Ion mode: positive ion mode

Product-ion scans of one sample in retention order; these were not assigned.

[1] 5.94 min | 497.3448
497.348:100.0%; 494.359:15.1%; 323.266:13.8%; 495.330:13.1%; 494.795:11.1%; 457.038:10.8%; 494.754:10.8%; 412.678:10.1%; 480.376:9.8%; 163.018:9.4%; 184.074:9.1%; 194.089:9.1%; 284.934:8.8%; 379.920:8.8%

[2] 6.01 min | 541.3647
539.342:100.0%; 538.322:49.4%; 207.092:45.8%; 81.065:44.6%; 337.284:44.6%; 523.051:40.9%; 307.263:39.8%; 278.947:36.1%; 303.128:36.1%; 333.149:34.9%; 265.249:33.7%; 227.133:32.5%; 252.077:32.5%; 486.983:32.5%

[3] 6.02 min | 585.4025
582.855:100.0%; 582.377:95.3%; 582.337:84.2%; 583.361:68.3%; 317.282:63.5%; 83.051:55.6%; 583.821:54.0%; 326.662:47.6%; 523.312:46.0%; 191.112:44.4%; 242.292:44.4%; 225.189:42.9%; 287.141:42.9%; 308.270:42.9%

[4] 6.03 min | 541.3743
541.367:100.0%; 478.512:10.1%; 353.181:9.6%; 451.213:8.8%; 450.144:8.4%; 338.109:7.9%; 521.331:7.6%; 99.048:6.9%; 512.293:6.9%; 259.034:6.6%; 384.852:6.4%; 204.999:6.1%; 273.139:6.1%; 538.253:6.1%

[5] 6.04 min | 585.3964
585.399:100.0%; 552.558:10.6%; 582.351:10.6%; 288.349:10.3%; 583.282:10.3%; 467.906:9.6%; 351.119:9.3%; 361.194:9.3%; 583.848:9.3%; 427.259:9.0%; 153.066:8.7%; 238.148:8.7%; 249.108:8.0%; 438.109:8.0%

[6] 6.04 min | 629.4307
627.382:100.0%; 80.053:47.6%; 333.220:46.4%; 439.285:42.9%; 430.965:40.5%; 188.063:39.3%; 301.140:38.1%; 323.248:38.1%; 456.776:38.1%; 207.058:35.7%; 483.253:34.5%; 451.211:32.1%; 612.334:32.1%; 194.110:31.0%

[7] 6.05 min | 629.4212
629.423:100.0%; 627.405:14.5%; 627.893:11.9%; 472.804:11.6%; 147.087:9.7%; 627.444:9.4%; 391.095:9.1%; 573.009:9.1%; 461.359:8.5%; 586.083:8.5%; 626.887:8.5%; 256.158:8.2%; 545.091:8.2%; 190.071:8.0%

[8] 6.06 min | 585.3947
585.401:100.0%; 583.358:7.5%; 319.222:6.3%; 417.209:5.8%; 518.339:5.7%; 582.369:5.5%; 467.241:5.0%; 347.140:4.7%; 380.134:4.7%; 159.117:4.3%; 163.032:4.2%; 561.028:4.2%; 191.170:4.0%; 371.140:4.0%

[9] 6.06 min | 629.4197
629.425:100.0%; 572.387:7.5%; 586.712:7.0%; 211.155:6.6%; 627.375:6.6%; 476.166:6.4%; 349.232:6.2%; 413.289:5.8%; 452.270:5.6%; 177.104:5.4%; 568.943:5.4%; 326.186:5.2%; 171.122:5.0%; 499.140:5.0%

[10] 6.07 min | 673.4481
673.449:100.0%; 670.903:14.5%; 671.412:14.5%; 245.010:11.2%; 358.037:10.5%; 233.132:10.1%; 207.113:9.8%; 560.717:9.8%; 151.112:9.1%; 342.200:9.1%; 626.792:9.1%; 655.098:9.1%; 247.086:8.8%; 286.117:8.8%

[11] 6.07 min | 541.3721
541.371:100.0%; 307.265:8.7%; 539.345:6.7%; 267.197:6.2%; 477.009:4.5%; 539.416:3.6%; 421.281:3.5%; 276.203:3.2%; 221.135:3.1%; 255.229:3.1%; 340.115:3.1%; 491.275:3.1%; 529.960:3.1%; 454.999:3.0%

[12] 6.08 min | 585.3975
585.400:100.0%; 307.261:15.2%; 583.352:14.4%; 583.383:14.4%; 307.224:12.2%; 385.172:11.2%; 583.838:7.7%; 558.632:7.5%; 326.952:7.2%; 483.890:7.0%; 482.402:6.5%; 528.339:6.5%; 235.985:6.2%; 296.957:6.2%

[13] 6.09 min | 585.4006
585.401:100.0%; 582.351:13.8%; 415.654:10.6%; 583.384:10.1%; 582.427:9.6%; 385.705:8.8%; 473.168:8.8%; 583.006:8.8%; 545.998:8.5%; 270.899:8.0%; 349.196:8.0%; 492.286:8.0%; 307.262:7.4%; 258.103:7.2%

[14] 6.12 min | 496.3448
184.073:100.0%; 104.108:61.0%; 493.288:48.4%; 310.178:33.7%; 105.071:32.6%; 258.122:32.6%; 316.199:32.6%; 467.698:32.6%; 496.339:31.6%; 364.897:30.5%; 440.677:29.5%; 222.921:25.3%; 227.201:25.3%; 259.085:25.3%

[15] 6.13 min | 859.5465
855.471:100.0%; 215.125:83.0%; 779.324:60.4%; 799.643:60.4%; 293.130:58.5%; 307.267:54.7%; 718.981:52.8%; 757.464:52.8%; 767.694:52.8%; 132.055:50.9%; 773.458:49.0%; 404.185:47.1%; 727.004:47.1%; 381.947:43.4%

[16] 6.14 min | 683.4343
683.428:100.0%; 681.429:18.2%; 663.855:10.4%; 199.103:9.2%; 395.234:9.0%; 513.154:8.7%; 589.046:8.7%; 250.183:8.4%; 181.083:8.1%; 509.307:8.1%; 680.449:7.8%; 166.132:7.5%; 597.303:7.5%; 244.888:7.2%

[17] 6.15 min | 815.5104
815.514:100.0%; 812.501:11.2%; 272.206:7.7%; 209.014:6.5%; 445.940:6.3%; 383.130:5.7%; 793.417:5.7%; 353.258:5.5%; 463.053:5.3%; 572.282:5.3%; 620.024:5.3%; 771.954:5.3%; 791.262:5.3%; 804.522:5.3%

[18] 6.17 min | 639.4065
639.412:100.0%; 637.393:11.4%; 307.255:8.8%; 460.412:7.3%; 637.026:6.4%; 144.080:5.8%; 496.303:5.6%; 325.276:5.3%; 619.086:5.3%; 621.315:5.3%; 435.306:5.1%; 155.068:4.9%; 241.137:4.9%; 287.145:4.7%

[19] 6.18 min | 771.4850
771.483:100.0%; 315.172:2.9%; 215.083:2.5%; 89.061:2.5%; 307.261:2.4%; 685.371:2.4%; 198.119:1.9%; 640.763:1.9%; 704.025:1.9%; 611.791:1.8%; 117.066:1.7%; 720.219:1.7%; 289.215:1.6%; 479.229:1.5%

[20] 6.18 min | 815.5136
815.512:100.0%; 526.252:2.6%; 89.061:2.5%; 811.822:2.4%; 667.681:2.3%; 507.281:2.1%; 85.071:2.1%; 268.101:2.0%; 811.547:2.0%; 566.116:1.8%; 729.397:1.8%; 623.211:1.8%; 688.586:1.8%; 131.069:1.7%

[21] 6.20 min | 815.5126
815.517:100.0%; 729.401:5.6%; 813.515:2.9%; 813.971:2.7%; 375.203:2.6%; 281.092:2.5%; 189.065:2.3%; 420.007:2.3%; 605.041:2.2%; 727.960:2.1%; 730.404:2.0%; 773.550:2.0%; 593.088:2.0%; 813.108:2.0%

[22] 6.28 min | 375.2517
375.251:100.0%; 339.982:7.1%; 347.022:7.1%; 341.218:6.1%; 170.080:5.9%; 197.046:5.7%; 153.039:5.3%; 372.202:5.3%; 336.160:5.1%; 247.159:4.7%; 373.345:4.7%; 195.126:4.5%; 185.098:4.3%; 193.049:4.3%

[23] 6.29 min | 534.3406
534.338:100.0%; 531.385:37.9%; 532.389:31.4%; 111.116:10.0%; 296.943:9.0%; 85.103:8.2%; 528.089:8.0%; 146.100:7.5%; 318.728:7.0%; 89.056:6.7%; 390.672:6.7%; 263.028:6.5%; 290.165:6.5%; 458.225:6.5%

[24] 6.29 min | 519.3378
519.335:100.0%; 517.378:36.5%; 517.327:16.5%; 508.840:12.3%; 184.075:10.7%; 155.098:10.2%; 99.118:10.0%; 498.309:8.8%; 302.222:8.6%; 482.050:8.6%; 486.979:8.6%; 516.313:8.1%; 251.220:7.9%; 232.947:7.7%

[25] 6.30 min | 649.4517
649.452:100.0%; 646.399:14.0%; 503.058:9.2%; 528.795:9.2%; 618.360:9.2%; 647.403:9.2%; 496.568:8.5%; 388.302:7.8%; 646.903:7.8%; 257.191:7.6%; 149.075:7.1%; 437.232:7.1%; 451.278:6.9%; 299.335:6.7%

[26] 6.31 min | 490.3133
490.313:100.0%; 487.360:56.0%; 488.354:31.1%; 133.085:28.2%; 155.100:13.1%; 177.110:11.9%; 309.199:10.8%; 487.274:10.6%; 406.774:8.6%; 144.079:8.2%; 488.809:7.4%; 125.110:7.2%; 167.096:6.8%; 168.104:6.7%

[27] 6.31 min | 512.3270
512.324:100.0%; 509.335:12.5%; 133.086:12.4%; 298.348:10.2%; 89.059:8.7%; 509.204:6.8%; 151.041:5.9%; 221.142:5.5%; 221.198:5.3%; 284.160:5.3%; 327.198:5.3%; 155.098:5.0%; 509.817:5.0%; 510.325:4.8%

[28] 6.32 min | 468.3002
468.297:100.0%; 89.059:11.2%; 465.297:8.1%; 177.116:7.8%; 166.088:7.6%; 283.167:6.7%; 466.285:5.6%; 465.784:5.5%; 162.928:5.1%; 282.196:4.7%; 99.115:4.5%; 411.202:3.9%; 464.177:3.8%; 169.209:3.7%

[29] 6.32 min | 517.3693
517.373:100.0%; 515.314:8.4%; 89.058:7.0%; 87.044:6.5%; 177.111:4.7%; 234.030:4.7%; 137.011:4.6%; 164.104:4.1%; 244.994:4.1%; 208.056:3.9%; 191.105:3.7%; 235.002:3.7%; 367.999:3.7%; 356.738:3.5%

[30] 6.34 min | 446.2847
446.283:100.0%; 444.342:18.2%; 443.339:17.6%; 89.060:15.1%; 444.251:8.9%; 443.282:8.4%; 102.067:7.3%; 392.070:6.9%; 255.241:6.5%; 340.218:6.4%; 227.112:6.0%; 188.110:5.8%; 240.129:5.8%; 97.060:5.6%

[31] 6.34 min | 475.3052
475.307:100.0%; 473.342:73.4%; 89.058:16.8%; 133.088:9.8%; 472.300:8.3%; 454.764:8.0%; 177.114:7.8%; 454.267:7.8%; 199.127:5.9%; 261.809:5.4%; 448.226:5.1%; 124.079:4.9%; 290.168:4.9%; 248.952:4.6%

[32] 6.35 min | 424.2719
424.268:100.0%; 421.765:13.0%; 87.043:12.4%; 422.267:11.4%; 341.959:7.8%; 113.130:7.3%; 133.083:7.1%; 329.188:7.1%; 417.814:7.1%; 89.060:6.6%; 102.071:6.6%; 141.050:6.6%; 421.255:6.6%; 97.102:6.4%

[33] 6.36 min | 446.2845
446.287:100.0%; 444.343:25.9%; 443.334:17.0%; 444.201:5.8%; 444.275:5.8%; 116.920:5.6%; 100.028:5.5%; 188.102:5.2%; 221.135:5.0%; 212.106:4.7%; 305.094:4.5%; 254.145:4.4%; 333.155:4.1%; 388.236:4.1%

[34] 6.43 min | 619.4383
619.440:100.0%; 540.008:11.3%; 245.934:9.4%; 477.992:6.6%; 413.977:5.9%; 558.012:4.5%; 455.980:4.2%; 351.963:3.8%; 204.973:3.8%; 475.992:3.7%; 393.971:3.6%; 267.943:3.5%; 246.921:3.4%; 287.950:3.2%

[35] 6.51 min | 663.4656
663.467:100.0%; 660.515:0.5%

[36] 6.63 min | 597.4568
133.085:100.0%; 415.255:94.7%; 597.460:84.9%; 177.114:75.4%; 89.060:48.9%; 221.137:29.1%; 315.289:13.8%; 416.257:13.5%; 283.172:13.1%; 183.212:12.6%; 99.116:11.9%; 265.168:10.6%; 353.216:10.3%; 397.245:10.3%

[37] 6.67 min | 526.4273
509.404:100.0%; 526.432:95.6%; 89.061:46.6%; 327.200:39.8%; 133.089:33.5%; 177.112:26.0%; 328.203:19.0%; 510.404:17.6%; 265.162:11.5%; 524.327:11.5%; 199.145:10.5%; 315.289:9.6%; 221.140:9.4%; 137.137:8.2%

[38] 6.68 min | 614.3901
614.390:100.0%; 597.465:28.0%; 603.398:20.1%; 133.087:18.5%; 611.380:18.5%; 611.918:15.6%; 240.823:15.3%; 611.315:15.3%; 177.112:14.0%; 113.132:13.4%; 415.255:11.8%; 251.086:10.8%; 598.467:10.8%; 611.467:10.8%

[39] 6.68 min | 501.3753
501.373:100.0%; 499.336:11.7%; 217.103:10.5%; 317.119:8.7%; 395.183:8.5%; 169.199:7.7%; 421.260:7.5%; 216.899:7.2%; 243.875:6.7%; 271.266:6.7%; 257.191:6.2%; 361.066:6.2%; 405.012:6.2%; 415.192:6.2%

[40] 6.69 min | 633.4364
631.433:100.0%; 439.257:78.7%; 133.091:75.4%; 630.426:65.6%; 176.951:62.3%; 631.378:59.0%; 89.060:55.7%; 496.222:55.7%; 389.176:54.1%; 393.160:52.5%; 471.313:50.8%; 247.035:49.2%; 481.250:49.2%; 575.407:49.2%

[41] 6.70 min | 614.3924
614.393:100.0%; 89.058:15.1%; 133.086:15.1%; 611.916:14.9%; 612.406:10.7%; 90.064:9.9%; 524.209:9.6%; 111.115:8.8%; 177.116:8.2%; 385.087:8.2%; 611.418:8.2%; 393.185:8.0%; 254.151:7.3%; 210.121:7.1%

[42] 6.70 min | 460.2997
460.299:100.0%; 457.342:44.4%; 458.348:21.9%; 458.322:20.6%; 233.064:7.9%; 177.109:6.7%; 275.284:5.5%; 402.254:5.5%; 162.103:5.4%; 452.458:5.4%; 376.177:5.2%; 113.075:5.0%; 229.087:4.8%; 424.246:4.7%

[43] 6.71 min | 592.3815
592.378:100.0%; 589.428:55.1%; 590.430:17.6%; 589.898:12.2%; 183.210:5.4%; 210.123:4.7%; 409.344:3.6%; 89.065:3.5%; 177.116:3.4%; 194.958:3.3%; 410.331:3.2%; 337.263:3.1%; 172.065:2.8%; 438.718:2.8%

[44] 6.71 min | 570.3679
570.367:100.0%; 89.056:10.9%; 553.436:9.2%; 309.199:7.6%; 265.171:7.2%; 568.385:6.9%; 87.045:6.7%; 177.113:6.7%; 85.101:6.5%; 117.090:5.5%; 371.224:5.0%; 568.678:5.0%; 117.061:4.9%; 567.371:4.9%

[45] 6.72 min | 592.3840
592.378:100.0%; 589.428:54.3%; 590.433:29.6%; 89.057:9.7%; 589.870:5.4%; 589.483:4.7%; 327.196:4.2%; 221.130:4.1%; 265.166:3.8%; 177.115:3.8%; 424.750:3.7%; 490.286:3.7%; 240.103:3.2%; 558.060:3.1%

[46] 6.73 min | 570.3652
570.369:100.0%; 567.887:14.6%; 133.086:12.4%; 221.137:10.0%; 554.431:8.4%; 177.113:7.0%; 127.150:6.4%; 568.368:5.7%; 553.428:5.2%; 124.082:5.1%; 567.015:4.4%; 314.950:4.2%; 416.485:4.0%; 80.055:3.9%

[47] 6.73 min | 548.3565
548.352:100.0%; 545.404:54.5%; 546.406:22.6%; 545.878:5.9%; 533.741:5.2%; 133.089:5.1%; 87.046:4.4%; 99.115:4.3%; 236.136:4.2%; 227.240:4.0%; 188.097:3.9%; 545.292:3.9%; 109.028:3.8%; 521.597:3.8%

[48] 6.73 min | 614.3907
614.387:100.0%; 597.450:17.7%; 177.113:14.6%; 133.091:13.3%; 612.423:10.2%; 415.251:8.3%; 598.462:8.1%; 99.119:7.5%; 523.980:7.5%; 445.206:7.3%; 454.253:7.3%; 407.240:7.1%; 612.372:6.9%; 612.866:6.9%

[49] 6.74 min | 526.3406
526.337:100.0%; 327.201:15.4%; 509.399:9.9%; 89.058:8.3%; 283.178:8.1%; 133.084:8.0%; 177.108:7.9%; 124.081:7.4%; 510.409:6.5%; 524.663:5.6%; 524.832:5.1%; 515.343:5.0%; 498.785:4.7%; 523.345:4.6%

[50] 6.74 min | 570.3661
570.367:100.0%; 89.061:9.8%; 553.442:7.8%; 133.088:7.4%; 327.199:6.8%; 177.113:6.5%; 567.887:5.7%; 568.463:5.7%; 535.297:5.2%; 567.363:4.9%; 554.432:4.8%; 99.118:4.5%; 221.120:4.3%; 559.416:4.2%

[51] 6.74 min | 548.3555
548.352:100.0%; 545.398:33.6%; 546.403:17.7%; 133.085:7.0%; 89.060:5.7%; 511.322:5.3%; 271.261:3.7%; 177.115:3.6%; 221.138:3.6%; 537.348:3.5%; 298.179:3.4%; 545.846:3.4%; 345.244:3.2%; 217.125:3.1%

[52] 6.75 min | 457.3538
457.351:100.0%; 437.235:14.4%; 313.147:12.0%; 168.107:11.1%; 211.145:9.0%; 395.165:9.0%; 166.091:8.7%; 399.313:8.7%; 123.114:8.1%; 357.258:8.1%; 432.222:8.1%; 418.237:7.2%; 199.119:6.9%; 95.084:6.6%

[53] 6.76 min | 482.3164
482.315:100.0%; 177.115:11.8%; 271.264:11.4%; 221.133:11.0%; 283.176:9.7%; 89.060:8.3%; 465.379:7.9%; 104.109:7.5%; 437.227:6.8%; 171.124:6.6%; 480.322:6.6%; 199.123:6.4%; 441.828:6.0%; 443.254:5.8%

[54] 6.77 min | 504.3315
504.324:100.0%; 501.373:25.9%; 502.382:9.5%; 502.336:6.5%; 133.079:6.3%; 501.827:5.5%; 421.368:4.3%; 481.274:3.7%; 89.060:3.6%; 113.137:2.8%; 221.138:2.7%; 398.776:2.6%; 372.240:2.4%; 85.102:2.4%

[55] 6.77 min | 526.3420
526.338:100.0%; 327.203:9.6%; 89.059:9.3%; 177.112:8.7%; 509.396:8.6%; 155.098:8.5%; 523.322:6.3%; 134.088:5.3%; 117.092:4.8%; 447.461:4.8%; 111.116:4.2%; 232.129:4.2%; 133.072:4.1%; 414.445:4.1%

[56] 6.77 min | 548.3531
548.352:100.0%; 545.401:31.1%; 546.407:15.6%; 546.361:12.4%; 545.885:6.8%; 89.058:4.9%; 153.019:3.9%; 354.203:3.8%; 503.289:3.8%; 398.219:3.6%; 441.300:3.6%; 211.096:3.4%; 507.311:3.4%; 308.713:3.3%

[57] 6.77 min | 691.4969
691.496:100.0%; 687.942:17.6%; 688.944:12.9%; 689.422:10.6%; 688.443:9.7%; 570.868:5.2%; 435.164:4.9%; 519.017:4.9%; 373.233:4.7%; 380.319:4.7%; 155.062:4.6%; 282.009:4.4%; 385.154:4.4%; 634.913:4.2%

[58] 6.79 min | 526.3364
526.343:100.0%; 509.397:9.2%; 177.112:7.6%; 327.202:7.6%; 133.087:7.3%; 524.658:5.1%; 191.184:4.6%; 210.118:4.6%; 481.278:4.1%; 89.061:4.0%; 276.155:3.8%; 305.021:3.8%; 409.341:3.8%; 109.080:3.7%

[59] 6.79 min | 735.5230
735.527:100.0%; 732.968:8.4%; 732.403:7.1%; 731.959:5.4%; 732.470:5.4%; 733.491:5.4%; 731.986:5.0%; 677.471:4.1%; 597.104:4.0%; 457.228:3.9%; 494.333:3.7%; 519.252:3.7%; 527.414:3.7%; 391.285:3.5%

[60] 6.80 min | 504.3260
504.327:100.0%; 501.375:23.7%; 502.380:12.1%; 501.318:9.3%; 89.059:6.9%; 133.085:6.6%; 177.116:5.7%; 481.260:4.7%; 155.098:4.4%; 166.084:4.4%; 502.318:3.9%; 211.117:3.3%; 87.080:3.2%; 462.656:3.2%

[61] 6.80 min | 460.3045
460.302:100.0%; 458.359:32.5%; 457.353:28.3%; 299.060:11.3%; 133.088:11.1%; 89.059:7.1%; 177.107:6.6%; 80.054:5.7%; 87.043:5.7%; 167.054:5.7%; 225.044:5.6%; 457.264:5.6%; 265.981:5.4%; 88.042:4.7%

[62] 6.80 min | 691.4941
691.498:100.0%; 688.439:26.3%; 687.948:20.5%; 689.473:9.4%; 631.419:4.8%; 415.032:3.9%; 525.288:3.9%; 455.323:3.8%; 378.170:3.5%; 371.329:3.3%; 589.296:3.3%; 651.466:3.3%; 289.143:3.2%; 384.241:3.1%

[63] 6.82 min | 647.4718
647.471:100.0%; 643.910:22.5%; 644.422:6.6%; 644.013:6.5%; 643.422:6.3%; 639.435:3.8%; 89.061:3.6%; 645.440:3.6%; 209.119:3.2%; 645.402:3.0%; 520.981:2.9%; 556.362:2.9%; 519.320:2.8%; 369.261:2.7%

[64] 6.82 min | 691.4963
691.499:100.0%; 687.949:34.4%; 688.440:14.1%; 688.939:10.5%; 270.316:9.9%; 689.502:4.9%; 332.171:4.3%; 283.261:4.2%; 622.028:3.8%; 665.382:3.7%; 675.961:3.5%; 357.306:3.4%; 689.461:3.4%; 217.125:3.3%

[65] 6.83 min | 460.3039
460.299:100.0%; 457.355:28.1%; 133.087:17.0%; 225.037:10.9%; 458.352:10.5%; 457.293:5.2%; 277.100:4.9%; 162.110:4.4%; 457.806:4.4%; 177.114:4.1%; 184.073:4.1%; 355.069:4.1%; 308.218:3.7%; 435.041:3.4%

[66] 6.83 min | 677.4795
677.487:100.0%; 651.386:5.7%; 643.417:5.6%; 597.116:4.8%; 117.086:4.6%; 414.172:4.6%; 451.272:4.6%; 545.009:4.4%; 280.146:4.2%; 337.251:4.0%; 175.135:3.8%; 179.106:3.8%; 189.122:3.6%; 196.090:3.6%

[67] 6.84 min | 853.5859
853.589:100.0%; 571.414:5.2%; 849.667:3.1%; 851.488:2.7%; 850.973:2.5%; 827.666:2.4%; 193.121:2.3%; 258.985:2.3%; 376.180:2.3%; 651.385:2.3%; 691.518:2.1%; 852.038:2.1%; 433.304:2.0%; 849.571:2.0%

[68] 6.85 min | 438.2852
438.290:100.0%; 133.083:8.6%; 155.097:8.1%; 221.141:7.5%; 146.087:7.3%; 422.358:7.2%; 435.782:6.4%; 133.064:5.8%; 396.262:5.1%; 421.352:4.9%; 102.069:4.4%; 436.266:4.4%; 134.087:4.3%; 381.235:4.1%

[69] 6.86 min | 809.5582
809.558:100.0%; 283.263:2.4%; 424.674:1.8%; 805.610:1.7%; 89.055:1.6%; 125.098:1.5%; 307.262:1.5%; 806.515:1.5%; 177.112:1.5%; 502.298:1.4%; 807.482:1.4%; 769.038:1.4%; 806.018:1.3%; 486.036:1.3%

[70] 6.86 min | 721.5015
721.508:100.0%; 719.384:4.5%; 283.259:3.5%; 719.439:3.5%; 718.439:3.4%; 284.263:3.0%; 245.066:2.9%; 389.324:2.8%; 555.990:2.7%; 620.227:2.7%; 87.045:2.5%; 451.228:2.5%; 315.171:2.4%; 556.346:2.4%

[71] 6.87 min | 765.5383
765.533:100.0%; 763.489:1.7%; 334.674:1.6%; 761.731:1.5%; 228.984:1.4%; 677.005:1.4%; 598.967:1.3%; 301.272:1.2%; 240.998:1.2%; 487.349:1.2%; 503.225:1.2%; 737.110:1.2%; 133.087:1.1%; 188.131:1.1%

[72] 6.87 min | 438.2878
438.285:100.0%; 89.058:13.0%; 225.069:7.7%; 103.077:7.5%; 133.089:6.1%; 420.312:6.1%; 223.027:5.7%; 409.362:4.7%; 318.202:4.5%; 365.172:4.5%; 170.026:4.3%; 435.260:4.3%; 99.047:4.2%; 177.110:4.2%

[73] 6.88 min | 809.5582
809.560:100.0%; 806.612:2.6%; 465.326:1.8%; 483.007:1.8%; 185.052:1.7%; 186.982:1.6%; 807.471:1.5%; 163.014:1.4%; 556.993:1.4%; 328.131:1.3%; 579.246:1.3%; 247.979:1.2%; 316.998:1.2%; 87.045:1.1%

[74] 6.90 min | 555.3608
555.358:100.0%; 553.341:8.8%; 89.060:5.7%; 552.854:4.8%; 410.079:4.3%; 338.189:4.2%; 528.685:4.0%; 133.080:3.7%; 484.513:3.7%; 553.839:3.7%; 271.271:3.6%; 525.291:3.4%; 537.439:3.4%; 402.711:3.3%

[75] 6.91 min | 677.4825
677.480:100.0%; 184.076:3.1%; 639.702:2.9%; 674.520:2.6%; 465.184:2.2%; 89.061:2.0%; 481.277:2.0%; 661.446:2.0%; 631.555:1.9%; 148.119:1.9%; 413.272:1.7%; 674.426:1.7%; 87.044:1.6%; 173.148:1.6%

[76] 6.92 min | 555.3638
555.360:100.0%; 553.341:13.1%; 553.384:4.5%; 133.085:4.4%; 517.347:3.5%; 238.157:3.4%; 286.713:3.1%; 177.117:2.6%; 308.984:2.6%; 215.181:2.4%; 305.165:2.4%; 123.043:2.4%; 182.042:2.4%; 263.074:2.4%

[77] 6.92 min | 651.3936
651.393:100.0%; 648.470:86.0%; 283.265:46.4%; 133.085:45.5%; 649.446:34.3%; 647.468:32.9%; 649.393:28.4%; 648.385:14.3%; 89.061:13.2%; 621.404:12.9%; 199.129:11.8%; 647.927:11.8%; 649.733:11.8%; 624.640:11.2%

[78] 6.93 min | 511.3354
511.336:100.0%; 85.101:9.8%; 509.315:8.5%; 256.270:7.1%; 89.062:6.7%; 327.210:6.5%; 445.237:5.4%; 494.412:5.4%; 509.072:5.4%; 111.119:5.3%; 206.140:5.0%; 377.234:5.0%; 509.832:5.0%; 478.317:4.7%

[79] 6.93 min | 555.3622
555.361:100.0%; 553.357:11.6%; 283.263:8.4%; 133.085:7.1%; 553.666:4.5%; 166.096:4.4%; 127.153:3.5%; 169.192:3.3%; 89.059:3.2%; 401.007:3.2%; 103.077:3.1%; 407.071:3.1%; 210.120:3.0%; 251.081:3.0%

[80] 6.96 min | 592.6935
589.429:100.0%; 590.434:73.4%; 592.692:44.3%; 283.257:7.8%; 284.261:7.2%; 133.087:4.7%; 584.591:4.5%

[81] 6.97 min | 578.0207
578.014:100.0%; 575.382:46.3%; 575.858:36.2%; 283.260:27.6%; 576.353:22.7%; 89.060:16.4%; 309.279:14.4%; 543.269:8.4%; 402.727:8.0%; 576.404:7.6%; 413.368:7.5%; 251.083:7.3%; 193.051:6.2%; 310.283:6.2%

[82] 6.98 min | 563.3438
563.340:100.0%; 560.413:18.7%; 283.260:18.3%; 89.059:11.2%; 309.281:10.8%; 561.351:7.7%; 541.852:7.3%; 133.088:7.1%; 177.116:6.2%; 284.263:5.7%; 561.417:5.7%; 305.686:5.3%; 197.044:4.7%; 293.213:4.6%

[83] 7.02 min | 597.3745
597.370:100.0%; 309.278:41.7%; 133.088:8.0%; 89.061:7.7%; 177.113:6.5%; 277.175:5.0%; 462.235:4.5%; 310.277:4.2%; 594.357:4.2%; 403.235:4.0%; 579.057:3.9%; 595.398:3.9%; 301.270:3.7%; 437.462:3.7%

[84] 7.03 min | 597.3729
597.373:100.0%; 309.277:21.5%; 594.371:11.6%; 310.280:6.0%; 177.108:5.8%; 89.061:4.9%; 594.868:4.3%; 174.099:4.2%; 113.131:3.8%; 260.095:3.8%; 559.330:3.7%; 103.037:3.6%; 595.374:3.3%; 183.110:3.0%

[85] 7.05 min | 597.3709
597.370:100.0%; 309.275:20.0%; 133.087:9.6%; 310.280:9.6%; 89.061:9.0%; 594.366:9.0%; 594.865:6.8%; 595.361:5.0%; 145.085:4.4%; 414.374:2.6%; 190.123:2.4%; 219.122:2.4%; 217.128:2.4%; 578.841:2.4%

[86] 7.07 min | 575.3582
575.362:100.0%; 309.281:15.9%; 573.406:15.5%; 133.087:15.2%; 572.343:12.3%; 310.280:8.4%; 97.102:4.5%; 369.249:3.9%; 309.700:3.7%; 564.873:3.4%; 279.103:3.3%; 557.805:3.2%; 243.140:3.0%; 465.195:3.0%

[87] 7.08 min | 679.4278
677.483:100.0%; 679.427:39.0%; 283.262:11.1%; 284.270:4.2%

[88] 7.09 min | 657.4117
657.416:100.0%; 283.262:19.3%; 655.440:18.3%; 133.084:10.1%; 89.061:8.9%; 284.263:8.3%; 655.495:6.8%; 554.365:5.1%; 254.159:4.9%; 654.409:4.8%; 654.924:4.6%; 309.284:4.4%; 195.006:4.2%; 186.112:3.8%

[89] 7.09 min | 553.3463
553.346:100.0%; 309.277:21.0%; 89.059:9.7%; 550.332:6.2%; 551.367:4.6%; 550.847:4.4%; 177.109:4.2%; 312.292:4.2%; 550.824:4.1%; 525.503:4.0%; 293.218:3.8%; 102.070:3.3%; 227.236:3.2%; 283.259:3.2%

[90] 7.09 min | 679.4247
677.481:100.0%; 679.425:55.3%; 283.267:14.4%; 177.112:8.2%; 676.934:5.4%; 676.992:4.3%

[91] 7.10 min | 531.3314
531.331:100.0%; 309.277:12.4%; 177.114:8.5%; 529.366:7.9%; 528.326:7.3%; 166.091:5.1%; 111.118:4.5%; 133.087:2.8%; 192.125:2.8%; 471.277:2.7%; 399.284:2.7%; 191.178:2.5%; 527.847:2.5%; 187.154:2.4%
